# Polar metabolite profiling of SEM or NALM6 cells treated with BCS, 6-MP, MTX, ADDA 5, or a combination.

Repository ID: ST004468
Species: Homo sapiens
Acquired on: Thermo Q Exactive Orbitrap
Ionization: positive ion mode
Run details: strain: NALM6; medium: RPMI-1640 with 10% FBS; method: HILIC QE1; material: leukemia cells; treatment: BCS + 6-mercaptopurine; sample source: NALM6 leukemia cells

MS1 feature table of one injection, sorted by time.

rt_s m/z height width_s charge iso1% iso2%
466 151.086 1.1e5 24 - - -
466 290.268 1.0e5 11 - - -
467 130.044 5.2e5 10 - - -
467 130.042 2.6e5 18 - - -
467 205.191 2.5e5 37 - - -
467 151.047 2.4e5 11 - - -
467 191.040 2.0e5 10 - - -
467 147.055 1.6e5 10 - - -
467 228.232 1.4e5 34 - - -
467 119.045 1.3e5 6 - - -
467 198.148 1.2e5 18 - - -
467 174.127 1.1e5 19 - - -
467 283.078 1.1e5 21 - - -
467 214.180 1.1e5 11 - - -
469 281.139 4.3e5 24 - - -
469 386.162 2.8e5 21 - - -
469 207.097 2.6e5 21 - - -
469 412.098 2.6e5 24 - - -
469 251.185 2.3e5 19 - - -
469 548.228 1.7e5 21 - - -
469 239.148 1.7e5 23 - - -
469 254.121 1.5e5 8 - - -
469 810.598 1.3e5 18 - - -
469 274.055 1.3e5 31 - - -
469 305.141 1.1e5 8 - - -
469 537.190 1.1e5 14 - - -
469 151.096 8.0e4 11 - - -
470 132.054 6.3e5 21 - - -
470 437.092 2.1e5 34 - - -
470 130.010 2.0e5 23 - - -
470 293.145 1.2e5 8 - - -
470 163.071 1.1e5 18 - - -
470 136.112 1.1e5 19 - - -
472 130.054 5.2e5 16 - - -
472 201.050 5.0e5 24 - - -
472 131.047 4.6e5 19 - - -
472 219.061 4.0e5 24 - - -
472 169.986 3.2e5 14 - - -
472 582.988 2.0e5 15 - - -
472 221.003 2.0e5 14 - - -
472 130.039 1.4e5 13 - - -
472 102.091 1.2e5 13 - - -
472 338.157 1.1e5 16 - - -
472 131.085 8.5e4 16 - - -
472 160.096 8.2e4 16 - - -
474 130.046 7.3e5 16 - - -
474 167.048 4.4e5 16 - - -
475 148.004 8.6e5 18 - - -
475 147.068 7.8e5 21 - - -
475 123.079 6.5e5 11 - - -
475 124.092 5.9e5 10 - - -
475 124.094 5.5e5 8 - - -
475 473.119 3.5e5 13 - - -
475 147.123 3.4e5 24 - - -
475 108.011 3.2e5 16 - - -
475 126.026 3.2e5 5 - - -
475 126.017 2.6e5 10 - - -
475 351.103 2.1e5 32 - - -
475 179.063 2.0e5 31 - - -
475 228.097 1.7e5 14 - - -
475 350.156 1.6e5 24 - - -
475 243.061 1.6e5 14 - - -
475 143.048 1.6e5 13 - - -
475 340.113 1.5e5 10 - - -
475 456.058 1.3e5 26 - - -
477 523.047 3.0e5 11 - - -
477 183.040 2.9e5 19 - - -
477 398.033 2.5e5 11 - - -
478 147.081 7.3e5 18 - - -
478 463.119 5.1e5 21 - - -
478 243.097 4.5e5 13 - - -
478 147.028 4.0e5 21 - - -
478 147.066 3.6e5 13 - - -
478 348.139 2.8e5 14 - - -
478 172.079 2.7e5 27 - - -
478 306.263 2.4e5 352 - - -
478 166.108 2.1e5 32 - - -
478 232.100 2.0e5 34 - - -
478 127.021 1.9e5 13 - - -
478 219.069 1.7e5 18 - - -
478 317.097 1.5e5 42 - - -
478 292.102 1.4e5 26 - - -
478 147.056 1.4e5 10 - - -
478 153.029 1.3e5 8 - - -
478 273.018 1.2e5 10 - - -
478 136.021 1.2e5 31 - - -
478 121.069 1.1e5 19 - - -
478 80.049 1.1e5 10 - - -
478 145.060 8.6e4 16 - - -
480 190.071 3.7e5 19 - - -
480 296.051 3.1e5 19 - - -
480 377.028 2.1e5 19 - - -
480 332.097 1.9e5 18 - - -
480 139.074 1.9e5 8 - - -
480 403.098 1.7e5 48 - - -
480 312.092 1.5e5 27 - - -
480 301.113 1.3e5 11 - - -
480 419.112 1.2e5 18 - - -
480 486.071 1.2e5 11 - - -
480 91.723 9.8e4 14 - - -
482 206.066 8.1e5 16 - - -
482 144.982 4.9e5 24 - - -
482 394.078 3.5e5 21 - - -
482 476.069 2.3e5 11 - - -
482 389.011 1.8e5 13 - - -
482 167.092 1.3e5 26 - - -
482 100.039 9.4e4 26 - - -
482 379.134 9.0e4 19 - - -
483 416.066 1.6e5 16 - - -
483 366.066 1.1e5 11 - - -
483 238.082 8.6e4 21 - - -
485 210.060 3.3e5 21 - - -
485 199.021 2.4e5 11 - - -
485 384.077 2.1e5 16 - - -
485 214.082 1.8e5 19 - - -
485 237.006 1.7e5 14 - - -
485 344.097 1.6e5 48 - - -
485 375.103 1.4e5 39 - - -
485 276.998 1.4e5 8 - - -
485 203.074 1.1e5 11 - - -
487 276.071 9.4e5 21 - - -
487 351.055 9.0e5 18 - - -
487 360.060 9.0e5 16 - - -
487 378.083 8.5e5 19 1 24 -
487 351.043 8.3e5 11 - - -
487 141.018 8.0e5 21 - - -
487 373.037 7.7e5 16 1 12 34
487 296.097 7.2e5 18 - - -
487 334.124 7.0e5 16 - - -
487 364.124 6.9e5 24 - - -
487 215.066 6.7e5 18 - - -
487 227.066 6.6e5 10 - - -
487 291.082 6.5e5 27 - - -
487 381.113 6.5e5 21 - - -
487 272.087 6.2e5 14 - - -
487 363.114 6.2e5 16 - - -
487 344.072 5.9e5 19 - - -
487 259.092 5.4e5 29 - - -
487 266.087 5.3e5 21 - - -
487 265.102 5.1e5 50 - - -
487 382.042 4.6e5 14 - - -
487 318.080 4.5e5 13 - - -
487 537.041 4.5e5 21 - - -
487 264.071 4.2e5 27 - - -
487 197.055 4.1e5 16 - - -
487 238.092 3.6e5 23 - - -
487 234.060 3.6e5 45 - - -
487 188.055 3.5e5 18 - - -
487 267.061 3.5e5 14 - - -
487 232.042 3.4e5 14 - - -
487 129.018 3.3e5 23 - - -
487 323.108 3.2e5 16 - - -
487 394.145 3.2e5 19 - - -
487 337.030 3.1e5 19 - - -
487 365.105 2.9e5 10 - - -
487 421.107 2.9e5 19 - - -
487 311.050 2.9e5 13 - - -
487 146.045 2.9e5 29 - - -
487 95.013 2.8e5 23 - - -
487 230.027 2.7e5 10 - - -
487 386.092 2.6e5 18 - - -
487 164.055 2.5e5 24 - - -
487 493.111 2.5e5 14 - - -
487 447.105 2.5e5 11 - - -
487 399.012 2.4e5 14 - - -
487 377.087 2.4e5 19 - - -
487 287.087 2.4e5 19 - - -
487 316.064 2.3e5 24 - - -
487 362.108 2.3e5 31 - - -
487 262.103 2.2e5 21 - - -
487 346.113 2.2e5 26 - - -
487 160.060 2.2e5 40 - - -
487 324.092 2.1e5 50 - - -
487 370.097 2.1e5 19 - - -
487 308.097 2.1e5 24 - - -
487 353.071 2.1e5 16 - - -
487 113.023 2.0e5 21 - - -
487 359.108 2.0e5 18 - - -
487 426.124 1.9e5 42 - - -
487 366.054 1.9e5 14 - - -
487 74.023 1.8e5 19 - - -
487 288.071 1.8e5 16 - - -
487 457.054 1.8e5 13 - - -
487 216.050 1.7e5 23 - - -
487 331.113 1.7e5 16 - - -
487 360.092 1.7e5 32 - - -
487 261.108 1.7e5 45 - - -
487 235.092 1.7e5 31 - - -
487 323.079 1.7e5 47 - - -
487 209.055 1.7e5 16 - - -
487 200.055 1.6e5 66 - - -
487 208.081 1.6e5 26 - - -
487 424.108 1.6e5 19 - - -
487 299.087 1.5e5 21 - - -
487 402.114 1.5e5 34 - - -
487 366.102 1.5e5 21 - - -
487 344.059 1.5e5 29 - - -
487 376.134 1.5e5 34 - - -
487 389.118 1.5e5 22 - - -
487 261.071 1.4e5 34 - - -
